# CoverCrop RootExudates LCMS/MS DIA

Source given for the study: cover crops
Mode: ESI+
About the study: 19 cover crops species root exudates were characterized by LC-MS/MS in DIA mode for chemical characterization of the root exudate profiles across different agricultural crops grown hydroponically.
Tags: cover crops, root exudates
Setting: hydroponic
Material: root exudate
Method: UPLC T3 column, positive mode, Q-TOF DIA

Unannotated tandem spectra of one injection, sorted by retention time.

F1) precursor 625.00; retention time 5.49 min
618.419:36 605.395:35 604.896:56 575.400:35 549.289:40 519.359:37 518.858:55 493.300:33 451.278:29 376.709:35 376.208:100 375.235:53 279.094:55 238.160:27 201.047:55 114.092:80 112.113:36 84.960:82

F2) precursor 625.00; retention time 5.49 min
618.921:27 618.419:39 605.397:36 604.896:45 575.901:30 575.401:50 549.289:37 519.358:30 518.859:58 493.297:38 451.280:28 376.208:89 375.235:69 279.094:77 201.047:68 114.092:100 112.113:44 84.960:92

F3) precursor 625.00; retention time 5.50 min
618.418:41 604.896:32 575.899:32 575.401:60 549.289:29 519.359:32 518.859:56 516.282:55 493.298:39 376.206:53 375.236:71 363.141:30 279.093:75 201.047:68 114.092:99 112.113:45 97.970:31 84.960:100

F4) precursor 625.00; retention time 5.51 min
618.420:36 575.901:40 575.402:73 519.360:30 518.858:40 516.784:40 516.283:98 493.299:31 481.277:35 376.208:34 375.236:57 363.144:33 352.210:44 279.093:69 201.047:65 114.092:100 112.112:44 84.960:90

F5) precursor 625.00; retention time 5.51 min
575.903:39 575.400:51 518.859:29 516.784:50 516.283:100 481.277:22 376.207:24 375.235:33 363.142:21 352.210:44 279.094:49 238.160:20 201.047:44 133.086:18 114.092:66 112.112:24 97.970:21 84.960:67

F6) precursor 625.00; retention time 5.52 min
575.904:25 575.400:41 518.858:16 517.283:16 516.784:47 516.283:100 481.276:15 376.206:21 375.235:25 363.143:17 352.210:45 291.205:16 279.094:35 201.047:32 133.087:17 114.092:48 112.112:21 84.960:45

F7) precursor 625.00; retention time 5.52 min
575.903:32 575.400:45 516.785:51 516.282:100 481.276:17 431.224:28 376.209:37 375.235:24 373.191:18 363.142:23 352.210:59 291.205:24 279.094:40 201.047:38 133.086:20 114.092:55 112.113:23 84.960:52

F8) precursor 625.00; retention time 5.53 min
575.902:53 575.400:83 516.782:44 516.282:100 431.224:54 376.209:71 375.236:36 373.190:30 363.142:33 352.209:88 351.179:28 291.205:56 279.094:61 201.046:47 133.087:32 114.092:85 112.113:32 84.960:87

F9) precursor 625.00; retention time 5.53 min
576.403:31 575.902:67 575.400:93 516.284:67 431.224:83 376.207:71 375.235:36 363.142:34 352.210:68 351.180:32 291.205:60 279.094:73 210.149:30 201.047:72 133.087:37 114.092:100 112.113:43 84.960:99

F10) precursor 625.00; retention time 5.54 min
575.902:68 575.400:100 475.251:45 431.225:97 376.207:63 375.235:29 373.195:32 363.142:33 352.211:39 351.180:32 291.204:51 279.094:77 210.149:31 201.047:73 133.087:40 114.092:96 112.113:47 84.960:97

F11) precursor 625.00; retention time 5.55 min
575.903:61 575.400:100 564.359:31 475.250:43 431.224:76 376.207:36 375.233:26 363.143:29 291.204:30 279.094:75 242.191:28 210.150:27 201.047:64 133.087:26 114.092:95 112.113:44 97.969:29 84.960:92

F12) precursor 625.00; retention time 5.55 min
576.404:26 575.904:65 575.400:100 564.364:42 537.322:29 481.275:23 475.252:39 464.308:25 431.226:63 363.143:24 279.094:72 242.191:35 230.191:23 210.149:31 201.047:59 114.092:89 112.112:37 84.960:84

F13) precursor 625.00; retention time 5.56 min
575.902:68 575.400:100 564.362:33 537.322:28 535.289:26 481.274:27 475.252:26 464.310:28 462.810:26 431.225:46 419.261:28 279.094:65 242.191:39 210.149:28 201.047:59 114.091:81 112.112:39 84.960:79

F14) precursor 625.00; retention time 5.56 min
576.404:28 575.903:66 575.401:100 564.362:38 537.320:27 481.277:24 462.808:23 431.224:48 419.262:31 398.218:33 389.213:24 279.094:60 242.192:41 210.150:26 201.046:55 114.092:86 112.112:36 84.960:85

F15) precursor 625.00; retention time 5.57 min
575.902:66 575.401:100 564.364:31 537.323:29 531.389:26 481.270:30 462.809:28 431.225:69 419.262:37 398.220:80 389.215:26 279.093:62 242.190:37 210.149:29 201.047:58 114.092:94 112.113:33 84.960:88

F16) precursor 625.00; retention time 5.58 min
575.903:60 575.400:92 564.362:23 537.322:25 535.289:27 531.388:36 481.273:37 462.810:30 431.226:75 419.261:38 398.721:35 398.220:100 279.094:68 242.191:28 201.047:58 114.092:80 112.112:28 84.960:83

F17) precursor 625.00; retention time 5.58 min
576.404:17 575.902:41 575.400:59 538.296:27 537.323:19 535.293:22 531.387:30 481.273:25 462.808:21 431.225:60 419.262:34 398.721:38 398.220:100 279.094:44 201.047:41 114.092:58 112.112:23 84.960:55

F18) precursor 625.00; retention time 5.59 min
575.902:38 575.401:56 538.296:41 535.291:23 531.388:25 481.274:19 462.809:21 431.225:53 419.261:33 398.720:37 398.220:100 333.255:24 279.093:40 240.178:19 201.047:34 114.092:59 112.113:23 84.960:54

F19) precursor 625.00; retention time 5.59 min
575.902:35 575.400:58 538.797:46 538.297:92 535.291:24 462.810:28 431.226:47 419.262:36 398.721:34 398.220:100 333.256:30 279.094:50 240.176:28 201.047:42 133.087:23 114.092:64 112.113:27 84.960:62

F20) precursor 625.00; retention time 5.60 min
593.315:22 575.902:32 575.400:45 538.797:50 538.295:100 535.290:25 505.370:23 462.808:22 431.226:29 419.261:38 398.220:53 333.255:20 279.094:41 240.175:32 201.047:33 114.092:51 112.112:24 84.960:53

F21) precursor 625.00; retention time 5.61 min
593.315:27 575.903:30 575.399:39 539.298:18 538.797:45 538.296:100 535.287:18 519.350:20 505.371:39 477.260:29 419.261:33 398.220:33 279.094:44 240.175:40 201.047:36 114.092:55 112.112:21 84.960:52

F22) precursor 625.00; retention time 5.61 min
593.317:39 575.902:40 575.400:56 538.797:47 538.296:100 535.291:32 519.351:40 505.373:83 477.260:55 462.809:33 419.261:61 398.220:50 279.093:61 240.175:84 201.047:54 114.092:93 112.112:41 84.960:93

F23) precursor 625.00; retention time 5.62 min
575.901:41 575.400:67 568.884:33 538.295:60 519.351:49 505.371:84 479.153:37 477.259:51 419.262:62 398.220:65 279.094:74 240.176:86 207.067:39 201.047:69 149.024:37 114.092:100 112.112:47 84.960:91

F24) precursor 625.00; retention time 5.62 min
575.900:33 575.399:60 568.886:29 519.350:52 505.373:46 479.152:46 419.262:67 398.721:36 398.219:88 279.094:64 265.107:36 240.175:70 207.066:42 201.047:69 149.024:41 114.092:100 112.112:42 84.960:89

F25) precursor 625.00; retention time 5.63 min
575.399:35 519.853:23 519.351:42 505.371:23 479.153:35 419.261:45 398.721:37 398.220:100 349.196:23 279.095:57 265.107:24 240.176:35 207.067:26 201.047:49 149.024:27 114.092:70 112.112:32 84.960:65

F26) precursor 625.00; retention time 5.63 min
575.400:30 568.885:23 519.351:39 479.153:30 419.261:48 398.721:36 398.220:100 349.193:22 279.093:48 265.107:28 240.175:22 207.065:22 201.047:41 149.023:22 133.086:23 114.092:60 112.112:30 84.960:56

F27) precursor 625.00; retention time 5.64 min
575.399:32 568.885:24 564.362:22 519.850:25 519.350:49 479.152:25 419.261:52 398.722:37 398.220:100 279.094:46 265.107:23 207.065:22 201.047:42 149.024:20 133.088:25 114.092:61 112.112:28 84.960:67

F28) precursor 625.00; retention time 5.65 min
575.399:35 568.887:31 564.361:32 519.853:36 519.350:61 479.152:32 419.260:59 398.722:41 398.219:100 349.193:26 279.094:62 265.108:31 242.190:26 201.047:53 133.088:26 114.092:86 112.112:35 84.960:85

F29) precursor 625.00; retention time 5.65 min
575.400:28 568.885:35 564.362:43 519.852:45 519.350:79 479.153:47 477.252:27 419.261:70 398.219:70 279.094:66 265.108:42 252.174:28 210.149:29 207.065:28 201.047:65 114.092:100 112.112:43 84.960:90

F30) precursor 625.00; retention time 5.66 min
575.400:35 568.885:40 564.362:58 519.853:53 519.352:85 479.153:65 420.233:35 419.262:73 398.219:40 279.094:72 265.108:52 252.174:37 240.176:33 207.065:34 201.047:68 114.092:99 112.112:44 84.960:100

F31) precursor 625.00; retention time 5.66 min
568.885:33 564.362:45 560.308:47 519.853:52 519.352:90 479.152:67 475.252:34 420.233:66 419.261:65 279.094:61 265.107:53 252.175:35 207.066:36 201.048:60 149.024:39 114.092:100 112.113:39 84.960:83

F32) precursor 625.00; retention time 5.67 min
560.812:52 560.309:88 519.853:48 519.352:87 479.154:79 475.252:51 469.111:48 420.735:35 420.234:100 419.262:52 279.095:61 277.178:35 265.109:59 207.066:41 201.048:54 149.024:39 114.092:91 84.960:78

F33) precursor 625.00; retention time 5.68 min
560.810:46 560.309:89 519.852:37 519.352:60 479.153:55 475.252:61 469.111:45 420.734:42 420.233:100 419.263:32 279.094:42 277.178:31 265.108:41 207.066:29 201.047:39 149.024:34 114.091:59 84.960:54

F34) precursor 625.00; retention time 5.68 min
560.810:38 560.309:77 519.853:34 519.350:55 479.153:49 475.252:65 469.110:48 420.733:41 420.232:100 419.261:28 279.093:36 277.177:28 265.108:37 207.066:27 201.048:41 149.023:27 114.092:55 84.960:47

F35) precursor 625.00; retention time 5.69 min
618.455:39 560.810:27 560.309:57 519.852:34 519.350:60 479.151:43 475.251:61 469.111:57 420.735:39 420.233:100 279.093:37 277.177:27 265.106:29 237.076:28 201.047:37 149.024:26 114.091:53 84.960:47

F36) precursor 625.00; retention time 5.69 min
618.454:61 560.309:40 519.853:48 519.351:79 479.151:51 475.251:68 469.111:100 420.733:34 420.233:97 279.094:58 277.178:32 265.108:36 252.175:37 237.077:48 201.047:49 149.023:32 114.092:79 84.960:70

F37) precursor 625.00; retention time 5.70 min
618.453:39 575.892:25 519.852:36 519.350:57 479.151:28 475.253:40 469.111:100 463.289:22 420.233:41 279.094:38 265.108:28 252.176:26 237.077:49 201.047:34 193.050:24 149.024:25 114.092:54 84.960:51

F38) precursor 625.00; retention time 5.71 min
618.452:21 575.893:21 519.852:25 519.351:43 479.153:26 475.251:24 470.116:22 469.111:100 420.233:28 279.094:27 265.108:21 252.175:20 240.176:25 237.077:47 201.047:25 193.050:23 114.092:39 84.960:36

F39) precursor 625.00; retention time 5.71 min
576.393:21 575.893:30 519.851:26 519.349:43 479.151:25 475.252:28 469.110:100 420.232:29 414.285:24 279.094:31 265.108:21 252.175:21 240.176:41 237.076:47 201.047:25 193.049:21 114.092:44 84.960:37

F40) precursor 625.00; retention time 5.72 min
576.394:39 575.893:54 519.854:45 519.350:75 479.152:38 475.251:46 469.110:100 463.290:38 420.734:29 420.233:76 279.093:48 265.109:33 252.175:32 240.176:81 237.077:53 201.047:42 114.092:59 84.960:60

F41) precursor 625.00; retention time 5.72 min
576.393:38 575.893:58 519.853:35 519.351:67 479.153:28 475.252:43 469.111:45 463.288:37 420.735:44 420.232:100 279.093:46 276.103:28 265.109:27 252.175:27 240.176:64 201.048:39 114.092:63 84.960:58

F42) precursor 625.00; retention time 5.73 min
577.394:18 576.394:37 575.893:50 519.852:25 519.351:46 479.153:21 475.250:36 463.288:26 420.734:40 420.233:100 279.094:31 276.103:27 252.175:26 240.175:36 201.047:28 133.087:16 114.092:45 84.960:43

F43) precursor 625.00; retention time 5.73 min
577.392:16 576.394:35 575.893:54 519.854:26 519.352:39 479.152:17 475.252:38 463.288:24 420.734:39 420.233:100 315.177:18 279.094:28 276.103:31 252.175:29 240.175:24 201.047:27 114.092:42 84.960:40

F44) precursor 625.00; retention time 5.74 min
582.321:25 576.395:45 575.894:68 519.853:29 519.350:46 475.252:42 463.288:28 420.734:42 420.233:100 315.178:23 279.095:33 276.103:27 252.176:36 240.175:20 201.047:29 149.024:24 114.092:48 84.960:46

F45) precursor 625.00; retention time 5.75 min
618.451:31 582.825:37 582.322:68 576.396:70 575.893:95 519.852:34 519.351:64 475.252:55 463.289:41 420.733:41 420.233:100 315.178:39 279.094:43 252.175:44 201.047:39 149.024:39 114.092:64 84.960:58

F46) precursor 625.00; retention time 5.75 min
618.455:40 582.823:44 582.322:80 576.394:74 575.893:100 519.852:32 519.351:59 475.252:36 463.287:44 442.245:30 420.233:49 315.178:41 279.094:48 252.175:41 201.047:39 149.023:38 114.092:66 84.960:52

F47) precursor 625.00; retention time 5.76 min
618.453:53 582.824:29 582.321:58 576.394:69 575.893:100 519.853:28 519.351:49 463.288:36 442.246:53 315.179:42 279.094:39 252.175:35 201.047:33 166.050:30 149.023:40 138.092:31 114.092:57 84.960:53

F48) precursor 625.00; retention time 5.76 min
618.453:46 582.321:28 576.394:68 575.893:100 519.852:28 519.350:39 463.287:35 442.747:33 442.246:78 315.178:48 279.207:32 279.094:38 252.175:40 201.047:35 149.023:34 138.092:38 114.091:57 84.960:49

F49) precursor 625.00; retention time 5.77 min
618.454:40 576.897:23 576.395:67 575.893:94 519.853:21 519.352:43 463.288:36 442.748:43 442.246:100 315.178:57 279.207:38 279.094:36 252.175:38 201.047:32 149.024:30 138.092:31 114.091:55 84.960:44

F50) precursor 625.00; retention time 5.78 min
576.898:26 576.394:63 575.893:100 519.853:23 519.352:35 475.251:24 463.288:34 442.748:41 442.246:86 315.179:63 279.208:37 279.094:34 252.176:44 229.048:24 201.047:34 149.024:23 114.092:52 84.960:45

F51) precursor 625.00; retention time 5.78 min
576.897:26 576.395:71 575.893:100 519.352:34 475.252:30 463.288:34 442.747:27 442.246:64 435.125:29 315.178:66 279.207:29 279.093:34 252.175:40 229.048:31 201.047:32 149.024:23 114.092:55 84.960:48

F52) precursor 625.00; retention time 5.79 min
576.896:24 576.395:70 575.893:100 519.350:31 519.277:25 475.252:32 463.289:33 442.246:45 435.127:28 315.179:69 279.094:38 252.175:36 229.048:30 201.046:31 114.092:59 112.113:22 100.076:36 84.960:47

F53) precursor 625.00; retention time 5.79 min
576.896:27 576.395:70 575.893:100 519.351:26 519.277:41 475.252:26 463.289:32 442.246:34 315.178:62 279.093:36 252.175:35 229.048:23 201.047:35 160.097:29 114.092:60 112.112:22 100.076:44 84.960:50

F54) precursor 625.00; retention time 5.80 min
576.896:26 576.395:68 575.894:100 519.350:23 519.278:59 475.253:23 463.288:35 442.246:43 315.179:61 303.208:29 279.094:40 252.175:28 201.047:38 160.097:21 114.092:60 112.113:21 100.076:37 84.960:50

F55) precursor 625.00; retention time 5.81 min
576.895:23 576.395:65 575.893:100 519.278:44 513.138:29 463.288:33 442.747:37 442.246:92 315.178:38 303.207:52 279.094:37 252.175:30 244.206:20 240.176:23 221.128:37 201.047:32 114.092:57 84.960:51

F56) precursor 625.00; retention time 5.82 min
604.335:26 576.895:15 576.394:44 575.893:67 519.279:21 513.138:26 463.288:22 442.747:38 442.246:100 315.178:23 303.208:46 279.094:24 252.176:22 235.218:16 221.128:29 201.047:29 114.092:41 84.960:35

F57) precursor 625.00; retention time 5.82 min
604.836:16 604.335:30 576.395:35 575.893:52 513.137:31 463.290:19 442.748:40 442.246:100 315.179:15 303.207:34 279.094:20 252.175:18 244.206:15 235.218:15 221.129:21 201.047:21 114.092:35 84.960:31

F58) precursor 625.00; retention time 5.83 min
604.837:15 604.336:26 576.396:37 575.894:52 513.138:40 463.288:18 442.748:41 442.247:100 303.207:24 279.094:23 252.176:20 246.243:31 244.207:25 235.218:15 221.127:17 201.047:18 114.092:34 84.960:29

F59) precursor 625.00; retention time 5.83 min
604.335:18 576.395:41 575.893:60 519.277:21 513.137:46 463.288:21 443.249:15 442.748:43 442.246:100 303.207:16 279.094:28 252.175:22 246.243:66 244.206:40 235.217:21 201.047:27 114.092:44 84.960:38

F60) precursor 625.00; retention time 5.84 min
576.395:41 575.893:62 519.279:30 513.138:44 507.314:17 464.258:20 463.290:19 442.748:27 442.246:66 279.095:31 252.175:26 246.244:100 244.206:42 240.175:17 235.218:26 201.047:27 114.092:46 84.960:40

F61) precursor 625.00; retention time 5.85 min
576.396:41 575.895:61 519.278:38 513.138:30 507.315:18 464.761:18 464.260:41 463.291:18 442.248:38 279.095:33 252.175:31 246.244:100 244.206:35 235.218:25 207.067:19 201.047:29 114.092:46 84.960:39

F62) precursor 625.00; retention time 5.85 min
576.395:46 575.893:67 519.279:52 513.137:21 507.315:24 479.154:24 464.761:33 464.259:84 279.094:37 252.176:41 246.243:100 244.206:32 235.218:32 207.066:24 201.047:38 149.024:24 114.092:59 84.960:53

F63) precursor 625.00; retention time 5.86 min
576.395:44 575.893:67 519.278:54 507.315:27 475.252:23 464.761:44 464.259:100 363.142:26 279.094:37 252.176:49 246.243:64 244.207:25 235.218:32 207.066:21 201.047:34 149.024:28 114.092:66 84.960:56

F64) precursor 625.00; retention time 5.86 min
576.396:46 575.893:66 519.279:63 507.315:32 464.762:45 464.260:100 363.143:47 279.095:43 252.176:60 246.244:40 244.206:23 240.176:25 235.218:34 207.066:23 201.047:46 149.024:32 114.092:75 84.960:60

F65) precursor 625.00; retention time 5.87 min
576.395:57 575.893:83 519.278:100 507.313:42 479.152:30 464.761:33 464.260:86 363.142:70 299.112:30 279.093:58 265.109:31 252.176:84 235.217:43 207.066:30 201.048:61 149.024:48 114.092:92 84.960:85

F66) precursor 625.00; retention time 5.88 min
576.395:41 575.892:56 520.284:25 519.279:100 507.315:36 464.260:37 363.142:63 279.094:50 265.109:24 252.176:63 244.207:23 240.175:23 235.218:32 201.047:41 149.024:48 114.092:78 112.113:25 84.960:65

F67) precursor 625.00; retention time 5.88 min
576.396:36 575.893:49 519.278:100 507.315:31 479.152:24 464.259:35 363.143:65 279.094:42 252.176:57 244.207:23 240.176:26 235.219:27 207.067:23 201.047:35 149.024:44 114.092:65 112.112:21 84.960:56

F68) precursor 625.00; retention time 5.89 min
576.394:29 575.892:45 520.282:20 519.279:100 507.315:37 464.762:25 464.258:53 363.142:68 279.095:49 265.108:20 252.176:60 240.176:26 235.218:25 201.048:38 149.023:43 114.092:66 112.113:23 84.960:57

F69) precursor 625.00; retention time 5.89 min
576.395:28 575.894:41 519.278:72 507.316:30 464.760:36 464.259:100 363.142:55 279.094:47 252.176:53 240.175:23 235.217:21 207.065:20 201.048:42 177.140:20 149.025:34 114.092:67 112.113:20 84.960:58

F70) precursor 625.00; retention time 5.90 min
576.395:19 575.893:27 563.305:21 519.279:40 507.315:20 465.263:15 464.761:51 464.259:100 363.143:27 279.094:30 252.176:31 240.175:17 201.047:26 177.139:22 149.024:18 114.092:42 112.112:15 84.960:39

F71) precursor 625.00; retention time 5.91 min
576.394:13 575.891:19 563.304:26 519.278:21 507.314:15 465.261:14 464.760:45 464.258:100 461.252:11 363.143:11 279.094:20 259.218:15 252.175:20 240.175:11 201.047:18 177.139:21 114.092:32 84.960:27

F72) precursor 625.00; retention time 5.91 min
576.394:13 575.892:16 563.304:32 519.280:14 507.315:14 465.262:16 464.760:43 464.259:100 461.251:11 397.128:11 279.095:21 259.218:18 252.175:17 240.175:12 201.047:20 177.139:25 114.092:32 84.960:28

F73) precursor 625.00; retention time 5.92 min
576.392:12 575.893:18 563.304:34 557.163:32 519.278:12 507.315:14 465.264:16 464.762:42 464.260:100 397.127:16 279.094:23 259.218:19 252.175:22 244.206:12 201.047:21 177.139:26 114.092:34 84.960:29

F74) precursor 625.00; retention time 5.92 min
576.393:20 575.893:30 563.304:33 558.168:20 557.163:84 507.314:21 486.271:22 464.761:43 464.259:100 397.126:19 279.094:35 259.217:21 252.175:36 244.207:19 201.048:35 177.138:25 114.092:50 84.960:46
